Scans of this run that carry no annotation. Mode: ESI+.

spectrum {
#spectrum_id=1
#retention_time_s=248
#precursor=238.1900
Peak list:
169.1647:79
175.1086:14
176.0787:16
181.0563:74
183.1140:100
192.1921:15
193.1158:24
196.9601:16
202.0554:14
206.0724:49
210.2239:23
220.1546:88
221.1819:27
229.0707:22
}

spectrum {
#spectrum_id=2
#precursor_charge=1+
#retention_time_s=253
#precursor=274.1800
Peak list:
85.0307:3
116.0834:2
128.0204:28
144.9526:2
147.0736:17
173.0793:100
174.0332:14
199.1770:6
215.0945:13
231.1475:5
239.1940:2
242.1462:29
256.2021:8
257.1278:10
}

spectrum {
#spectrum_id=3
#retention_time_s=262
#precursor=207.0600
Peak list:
93.0866:2
124.8676:3
138.8901:36
140.8488:3
149.0522:4
157.1292:2
161.0300:6
162.9406:4
165.1274:5
170.1387:1
175.0525:5
177.0384:4
179.0801:100
189.0263:74
}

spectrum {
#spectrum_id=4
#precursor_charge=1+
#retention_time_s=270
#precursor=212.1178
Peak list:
119.0737:8
132.0294:4
135.9817:5
148.1513:7
152.1560:13
153.1226:10
154.1168:8
167.1113:6
169.1364:13
177.1610:4
180.0866:100
184.1522:10
185.1793:8
194.1908:68
}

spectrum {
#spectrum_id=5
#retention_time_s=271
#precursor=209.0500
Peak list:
95.0489:2
127.0122:17
140.9915:20
143.0069:2
153.0700:3
154.0776:2
165.0278:2
167.0072:2
179.0438:3
181.0592:9
191.0435:7
191.0700:1
191.1060:1
209.0538:100
}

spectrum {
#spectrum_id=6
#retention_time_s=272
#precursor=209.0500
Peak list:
67.0558:4
78.9309:6
105.0750:5
127.0039:5
133.1165:5
139.0513:5
141.0268:16
149.0979:15
165.1516:11
173.1222:5
177.1827:6
181.0147:55
191.0773:100
191.8228:9
}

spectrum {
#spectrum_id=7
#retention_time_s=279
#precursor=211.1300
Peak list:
71.0990:2
94.0931:7
109.0501:2
119.0837:5
126.1285:2
147.1440:35
150.1065:6
151.1876:3
153.0778:7
175.1555:11
182.0308:3
193.1853:100
194.1108:2
195.1795:3
}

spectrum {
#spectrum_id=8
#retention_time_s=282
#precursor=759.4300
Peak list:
339.2485:12
358.0395:16
614.3545:13
619.4473:12
629.4478:16
646.0515:17
654.8359:23
658.0175:19
699.4363:20
724.3118:13
727.5505:100
741.3578:24
742.2963:25
743.1904:15
}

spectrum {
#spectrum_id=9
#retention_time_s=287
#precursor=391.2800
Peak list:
124.9374:28
149.0232:100
167.0338:11
213.2030:4
290.0863:10
374.0233:22
}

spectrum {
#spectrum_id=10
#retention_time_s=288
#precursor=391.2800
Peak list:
71.0153:14
112.9939:33
149.0165:100
166.9191:23
187.1716:4
235.1191:5
239.1864:5
261.1876:25
277.0495:6
279.1204:96
287.1348:7
359.3716:5
373.3669:21
374.1692:12
}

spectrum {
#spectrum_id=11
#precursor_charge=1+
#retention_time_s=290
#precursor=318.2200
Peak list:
102.0910:13
103.0943:6
123.1167:4
124.1201:3
125.1234:1
159.0653:1
176.0914:4
177.0950:5
178.0963:3
216.1226:7
217.1263:13
218.1279:15
262.1533:1
318.2168:100
}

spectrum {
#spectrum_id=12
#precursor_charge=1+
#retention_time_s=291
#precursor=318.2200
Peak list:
95.1024:13
103.1396:28
177.1573:23
184.1849:11
185.1559:27
187.1359:100
216.1976:49
217.1599:66
218.1674:90
261.2819:12
286.2231:19
300.2494:37
301.3237:39
309.9253:10
}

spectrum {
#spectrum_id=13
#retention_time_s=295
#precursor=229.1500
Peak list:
109.0594:16
133.0768:8
139.0587:11
153.1239:16
161.0766:9
169.1377:26
171.1571:26
179.1308:24
183.0705:14
194.1525:9
197.1371:58
199.1684:9
211.2208:100
212.2189:30
}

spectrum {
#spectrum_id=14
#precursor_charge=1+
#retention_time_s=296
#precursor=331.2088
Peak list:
174.1944:5
185.0999:100
187.1500:17
199.1329:24
246.0438:7
252.9293:6
255.0790:10
256.1622:9
271.2743:17
273.0635:6
299.2049:16
301.1310:7
313.2154:42
314.2815:14
}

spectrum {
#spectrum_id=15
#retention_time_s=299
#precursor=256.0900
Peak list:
110.0418:12
110.9952:20
111.8550:11
154.0254:17
188.1032:21
210.2700:15
213.1096:39
220.2042:25
224.0407:15
225.0845:84
228.2360:23
238.1915:100
239.1125:83
239.8817:11
}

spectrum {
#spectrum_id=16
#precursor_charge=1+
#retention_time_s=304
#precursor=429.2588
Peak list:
124.9774:16
140.1279:12
228.7482:5
258.1632:47
279.3239:8
319.0588:6
341.0810:17
359.3371:5
369.3868:6
382.3067:100
383.4265:10
397.2351:7
411.3735:26
412.3395:5
}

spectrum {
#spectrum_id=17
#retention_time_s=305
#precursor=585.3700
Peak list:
102.0907:2
123.1163:4
184.0729:4
184.1696:20
185.1416:2
202.1062:4
232.7775:1
284.1850:28
314.9007:2
385.2674:8
485.2873:5
564.7631:2
585.3762:100
}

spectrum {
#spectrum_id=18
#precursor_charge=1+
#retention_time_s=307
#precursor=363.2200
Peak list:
121.0897:8
225.1432:10
241.2103:10
267.2292:15
269.2246:9
274.2411:12
281.2185:17
291.2543:10
297.3315:20
309.2277:43
327.2193:100
331.3037:28
345.3250:84
346.1814:8
}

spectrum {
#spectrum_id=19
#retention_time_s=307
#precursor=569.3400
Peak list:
97.0564:2
168.1381:100
192.2117:2
202.1070:21
218.9685:2
222.1307:2
299.9269:2
342.2289:2
369.2381:3
467.8087:2
484.0170:2
550.7505:2
569.3422:80
}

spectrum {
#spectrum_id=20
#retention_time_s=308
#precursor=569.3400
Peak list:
168.0843:100
203.1748:4
369.2581:11
429.2666:4
451.2653:5
469.4497:14
480.3864:8
481.4459:4
509.2390:8
511.4617:7
538.0401:6
551.2554:22
552.1624:6
560.3748:8
}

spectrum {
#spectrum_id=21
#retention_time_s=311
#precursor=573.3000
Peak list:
145.0038:9
161.9986:3
202.0029:100
202.9959:5
228.1298:2
284.1987:18
373.2416:30
402.2987:8
455.3661:3
525.7065:3
526.3839:8
542.1838:3
555.3220:8
556.5207:3
}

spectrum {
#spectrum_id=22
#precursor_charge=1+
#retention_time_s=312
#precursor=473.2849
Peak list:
102.1136:7
213.0977:6
302.3427:6
333.1955:21
373.2419:100
374.3139:12
385.4331:4
413.2168:9
415.2293:5
417.2584:17
426.4026:24
427.3509:5
441.3728:4
455.1912:15
}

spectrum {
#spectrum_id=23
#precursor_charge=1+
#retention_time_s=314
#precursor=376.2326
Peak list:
116.0122:100
123.0773:22
173.9871:11
198.1847:9
234.0704:15
235.1504:11
257.8128:6
267.0249:13
286.2722:9
304.2223:7
341.1882:19
345.3094:7
358.3998:41
359.4168:17
}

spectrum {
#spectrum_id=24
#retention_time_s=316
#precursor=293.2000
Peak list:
101.0594:100
112.9992:3
123.1010:3
124.0868:11
134.9546:3
159.0019:3
172.8893:3
186.9988:8
188.0069:14
189.0147:50
233.0042:14
259.2727:4
275.1964:4
}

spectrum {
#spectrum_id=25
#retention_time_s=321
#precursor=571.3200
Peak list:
144.9756:3
162.0477:2
202.0854:54
284.1749:13
331.2113:6
371.2950:100
372.2716:5
402.3517:6
453.3571:6
513.4779:2
524.4299:6
527.0809:3
539.2997:2
553.3989:7
}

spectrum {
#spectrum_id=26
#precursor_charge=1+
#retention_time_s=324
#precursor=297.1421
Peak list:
112.8729:3
122.0987:4
133.0646:52
143.1191:4
201.2102:4
255.1125:100
269.1275:12
297.1446:70
}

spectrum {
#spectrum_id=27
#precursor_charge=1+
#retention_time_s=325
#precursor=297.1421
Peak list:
121.0334:5
133.0397:22
139.0935:10
196.0581:4
201.2281:4
209.1543:8
211.1861:7
223.1119:6
239.3027:5
255.0618:6
261.2385:18
265.1638:16
279.1833:100
280.1678:12
}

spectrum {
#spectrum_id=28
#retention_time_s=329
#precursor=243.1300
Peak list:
102.0614:17
123.1349:11
125.0965:3
128.0492:20
130.0753:4
141.1027:3
155.1489:10
168.2081:11
183.1277:7
193.2209:52
197.2102:4
211.1552:100
225.1834:17
226.2177:5
}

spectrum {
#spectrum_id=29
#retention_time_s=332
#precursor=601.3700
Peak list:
122.1528:5
150.8143:5
154.9824:6
155.0372:6
202.1062:14
208.0216:5
218.8998:5
257.0401:5
341.2442:17
401.2646:21
583.3625:12
601.3707:100
}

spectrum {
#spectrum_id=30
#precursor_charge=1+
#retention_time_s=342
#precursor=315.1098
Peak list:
85.0597:4
183.0853:7
185.1585:7
191.0600:4
199.0916:4
219.1289:7
227.1290:16
241.1181:6
255.2505:23
265.2316:5
271.3042:9
279.2136:4
283.2019:100
297.1447:47
}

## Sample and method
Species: Papio anubis
MS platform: LTQ Orbitrap Velos (Thermo Scientific)
Study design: Study of how moderate maternal nutrient restriction causing intrauterine growth restriction affects fetal baboon cardiac tissue. Lipidomics of fetal heart tissue was done, with fetuses from control-fed or 70% diet-restricted mothers.
Sample: material: fetal cardiac tissue
Dataset: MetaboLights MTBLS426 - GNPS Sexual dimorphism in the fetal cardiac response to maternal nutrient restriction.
